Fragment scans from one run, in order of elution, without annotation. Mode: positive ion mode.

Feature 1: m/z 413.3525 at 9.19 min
  peak 355.2132 / 11
  peak 205.1137 / 5
  peak 203.1087 / 17
  peak 201.1645 / 7
  peak 191.1068 / 45
  peak 189.0936 / 7
  peak 178.0977 / 11
  peak 177.0911 / 100
  peak 159.0790 / 7
  peak 151.0730 / 32

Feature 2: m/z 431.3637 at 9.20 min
  peak 231.1409 / 11
  peak 204.1064 / 7
  peak 203.1058 / 25
  peak 191.1043 / 26
  peak 189.0898 / 17
  peak 177.0904 / 50
  peak 165.0903 / 13
  peak 161.0940 / 7
  peak 152.0784 / 6
  peak 151.0738 / 100

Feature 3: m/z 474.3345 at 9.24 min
  peak 197.0643 / 7
  peak 196.0600 / 100
  peak 179.0534 / 8
  peak 178.0492 / 55
  peak 160.0389 / 11
  peak 153.0435 / 5
  peak 134.0595 / 6

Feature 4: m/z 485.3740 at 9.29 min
  peak 483.3459 / 5
  peak 482.3310 / 4
  peak 322.2805 / 23
  peak 321.2754 / 100
  peak 316.3003 / 5
  peak 166.0949 / 5
  peak 165.0930 / 5

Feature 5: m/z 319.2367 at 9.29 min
  peak 205.1233 / 9
  peak 166.0935 / 16
  peak 165.0909 / 100
  peak 165.0618 / 5
  peak 151.1165 / 6
  peak 137.0947 / 26
  peak 122.0748 / 6
  peak 121.1034 / 7

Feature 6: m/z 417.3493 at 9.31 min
  peak 205.1208 / 5
  peak 191.1073 / 10
  peak 177.0962 / 9
  peak 165.0909 / 14
  peak 138.0614 / 7
  peak 137.0589 / 100
  peak 109.0636 / 8

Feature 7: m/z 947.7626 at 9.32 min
  peak 487.3654 / 8
  peak 486.3571 / 28
  peak 485.3574 / 100
  peak 485.2846 / 5
  peak 484.3526 / 99
  peak 483.3384 / 7
  peak 481.3359 / 4
  peak 322.2788 / 5
  peak 321.2758 / 6

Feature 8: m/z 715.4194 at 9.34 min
  peak 492.2626 / 28
  peak 491.2582 / 100
  peak 489.7841 / 9
  peak 469.2787 / 9
  peak 465.2108 / 49
  peak 343.2171 / 12
  peak 307.2284 / 17
  peak 293.2499 / 10
  peak 107.0839 / 13
  peak 93.0657 / 9

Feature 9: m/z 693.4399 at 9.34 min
  peak 691.3927 / 26
  peak 514.3585 / 28
  peak 513.3561 / 88
  peak 308.2241 / 32
  peak 307.2266 / 100
  peak 281.1766 / 75
  peak 207.1391 / 38
  peak 189.1212 / 16
  peak 171.1171 / 15
  peak 161.1302 / 23

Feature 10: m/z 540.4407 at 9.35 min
  peak 366.3369 / 6
  peak 341.3246 / 40
  peak 340.3201 / 100
  peak 311.3038 / 5
  peak 284.2672 / 8
  peak 283.2613 / 49
  peak 256.2627 / 5
  peak 184.0735 / 9
  peak 123.1160 / 18
  peak 102.0921 / 13

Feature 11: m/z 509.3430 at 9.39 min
  peak 285.0789 / 45
  peak 247.0395 / 4
  peak 246.0508 / 10
  peak 245.0470 / 100
  peak 206.1230 / 5
  peak 205.1225 / 55
  peak 166.0941 / 7
  peak 165.0906 / 82

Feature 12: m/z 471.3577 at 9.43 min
  peak 469.3053 / 13
  peak 323.2754 / 7
  peak 322.2833 / 18
  peak 321.2761 / 100
  peak 213.0933 / 13
  peak 196.0634 / 9
  peak 177.0882 / 8
  peak 173.0564 / 18
  peak 151.0748 / 15
  peak 121.0993 / 9

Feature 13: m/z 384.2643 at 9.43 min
  peak 187.0742 / 8
  peak 175.0739 / 7
  peak 173.0586 / 4
  peak 161.0579 / 11
  peak 136.0473 / 8
  peak 135.0435 / 100
  peak 131.0477 / 12

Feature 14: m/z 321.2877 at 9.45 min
  peak 135.1138 / 32
  peak 131.0831 / 39
  peak 119.0844 / 34
  peak 113.0592 / 36
  peak 109.1005 / 45
  peak 107.0837 / 80
  peak 105.0695 / 67
  peak 95.0839 / 100
  peak 93.0679 / 84
  peak 91.0536 / 60

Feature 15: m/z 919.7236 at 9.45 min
  peak 473.3487 / 5
  peak 472.3474 / 29
  peak 471.3440 / 100
  peak 470.3366 / 28
  peak 413.3010 / 4
  peak 358.2629 / 7

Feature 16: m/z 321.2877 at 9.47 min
  peak 131.0838 / 26
  peak 121.0994 / 29
  peak 119.0839 / 29
  peak 113.0577 / 32
  peak 109.0996 / 50
  peak 107.0844 / 34
  peak 105.0690 / 55
  peak 95.0841 / 100
  peak 93.0683 / 39
  peak 91.0529 / 52

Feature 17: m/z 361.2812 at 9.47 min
  peak 335.2309 / 16
  peak 228.0228 / 15
  peak 198.1252 / 32
  peak 189.1168 / 16
  peak 153.0085 / 19
  peak 134.9982 / 25
  peak 109.1009 / 18
  peak 99.9748 / 17
  peak 98.9743 / 100
  peak 95.0818 / 15

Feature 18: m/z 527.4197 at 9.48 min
  peak 378.2381 / 15
  peak 377.2353 / 49
  peak 358.7665 / 22
  peak 358.2651 / 54
  peak 335.2277 / 10
  peak 321.2802 / 7
  peak 198.1280 / 77
  peak 189.1214 / 100
  peak 116.9850 / 11
  peak 98.9741 / 21

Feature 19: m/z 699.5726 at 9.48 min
  peak 362.2737 / 22
  peak 361.2707 / 100
  peak 359.2675 / 4
  peak 358.7643 / 12
  peak 358.2626 / 21
  peak 198.1275 / 8
  peak 189.1210 / 4

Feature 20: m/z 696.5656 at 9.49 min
  peak 377.2362 / 7
  peak 362.2748 / 8
  peak 361.2713 / 100
  peak 359.2693 / 5
  peak 358.7655 / 20
  peak 358.2635 / 46
  peak 198.1274 / 18
  peak 189.1216 / 13

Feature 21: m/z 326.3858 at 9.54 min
  peak 307.8275 / 5
  peak 256.8965 / 5
  peak 187.2282 / 25
  peak 186.2206 / 100
  peak 184.2025 / 9
  peak 184.1669 / 6
  peak 95.0851 / 5

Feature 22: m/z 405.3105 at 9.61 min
  peak 191.1064 / 17
  peak 152.0792 / 11
  peak 151.0745 / 100
  peak 123.0784 / 6

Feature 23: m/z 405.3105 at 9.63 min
  peak 191.1068 / 16
  peak 152.0775 / 11
  peak 151.0744 / 100
  peak 123.0796 / 6

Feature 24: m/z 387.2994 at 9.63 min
  peak 205.1222 / 29
  peak 192.1109 / 19
  peak 191.1050 / 100
  peak 187.1115 / 8
  peak 177.0910 / 24
  peak 176.0822 / 17
  peak 175.1114 / 20
  peak 173.0931 / 9
  peak 163.1126 / 9
  peak 151.0740 / 39

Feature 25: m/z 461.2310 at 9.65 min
  peak 426.3520 / 7
  peak 327.1548 / 6
  peak 309.1390 / 8
  peak 203.0207 / 9
  peak 189.0050 / 8
  peak 166.0941 / 9
  peak 165.0904 / 100
  peak 164.0811 / 12
  peak 149.0950 / 13
  peak 137.0948 / 7

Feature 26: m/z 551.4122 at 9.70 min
  peak 393.2298 / 11
  peak 374.2605 / 12
  peak 338.2056 / 27
  peak 337.2747 / 11
  peak 337.2034 / 100
  peak 319.1972 / 23
  peak 263.2366 / 12
  peak 197.1193 / 17
  peak 167.0203 / 15
  peak 149.0093 / 15

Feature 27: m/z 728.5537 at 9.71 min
  peak 378.2670 / 9
  peak 377.2659 / 100
  peak 375.2546 / 10
  peak 374.7586 / 18
  peak 374.2581 / 34
  peak 337.2737 / 4
  peak 337.2052 / 17
  peak 197.1191 / 8

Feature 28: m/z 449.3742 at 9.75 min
  peak 205.1226 / 31
  peak 192.1100 / 10
  peak 191.1062 / 56
  peak 189.0888 / 8
  peak 177.0895 / 38
  peak 165.0899 / 17
  peak 164.0832 / 8
  peak 152.0758 / 7
  peak 151.0748 / 100
  peak 123.0804 / 6

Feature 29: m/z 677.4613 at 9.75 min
  peak 622.0452 / 38
  peak 620.4457 / 40
  peak 619.4307 / 56
  peak 348.2873 / 58
  peak 341.1776 / 50
  peak 340.2299 / 35
  peak 337.2032 / 61
  peak 197.1176 / 38
  peak 184.0725 / 100
  peak 107.0823 / 29

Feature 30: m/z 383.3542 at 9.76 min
  peak 229.1692 / 40
  peak 187.1206 / 42
  peak 175.0277 / 34
  peak 174.1094 / 35
  peak 173.1097 / 100
  peak 160.0998 / 41
  peak 133.0979 / 43
  peak 131.0857 / 39
  peak 121.0994 / 41
  peak 93.0694 / 42

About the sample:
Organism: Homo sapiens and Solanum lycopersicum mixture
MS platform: maXis
Study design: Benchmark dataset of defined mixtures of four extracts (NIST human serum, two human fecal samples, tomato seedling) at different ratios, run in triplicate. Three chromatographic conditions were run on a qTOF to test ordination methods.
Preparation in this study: Extraction in 70/30 MeOH/water, Oasis HLB SPE, resuspension with amitriptyline internal standard. UHPLC on Kinetex C18 or C18 polar columns, Maxis II qTOF, positive mode, triplicate injections.
Material: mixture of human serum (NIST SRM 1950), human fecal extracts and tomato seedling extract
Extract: 70/30 methanol/water, SPE Oasis HLB
Serum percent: 20
Data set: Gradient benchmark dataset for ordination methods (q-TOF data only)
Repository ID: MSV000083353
